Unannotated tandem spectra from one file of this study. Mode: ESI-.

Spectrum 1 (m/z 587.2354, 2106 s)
strong (>30%): 293.122
medium (5-30%): 275.211

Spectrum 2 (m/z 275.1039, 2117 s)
strong (>30%): 127.011
medium (5-30%): 109.008 147.052 231.116 257.154

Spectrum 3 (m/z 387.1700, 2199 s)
strong (>30%): 163.116
medium (5-30%): 369.307
weak (<5%): 209.114 341.113

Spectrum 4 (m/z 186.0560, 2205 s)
strong (>30%): 141.961

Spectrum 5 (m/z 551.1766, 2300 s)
strong (>30%): 389.115
medium (5-30%): 193.031 341.161 407.333
weak (<5%): 533.442

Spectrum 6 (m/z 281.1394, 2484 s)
strong (>30%): 237.094
medium (5-30%): 123.079 171.119 219.106
weak (<5%): 189.087 201.103 207.099

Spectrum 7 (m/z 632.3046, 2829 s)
strong (>30%): 551.476 601.615
medium (5-30%): 390.370 511.310 528.594 542.721 552.450 623.356
weak (<5%): 381.451 469.660 518.264 559.884

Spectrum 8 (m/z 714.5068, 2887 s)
strong (>30%): 255.307 279.224
medium (5-30%): 452.263 572.479 670.248 691.137
weak (<5%): 696.265

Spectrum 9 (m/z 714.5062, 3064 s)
strong (>30%): 255.174 279.225 280.304
medium (5-30%): 452.350 453.250 635.393 647.084 682.738 697.437
weak (<5%): 510.265 660.356

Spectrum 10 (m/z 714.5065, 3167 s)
strong (>30%): 255.247 279.237
medium (5-30%): 452.340 696.277
weak (<5%): 434.350

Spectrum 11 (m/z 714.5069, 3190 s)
strong (>30%): 279.240
medium (5-30%): 452.305

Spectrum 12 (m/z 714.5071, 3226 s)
strong (>30%): 255.265 279.240
medium (5-30%): 452.321 453.354 685.135 697.364

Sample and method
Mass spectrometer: LTQ-FT
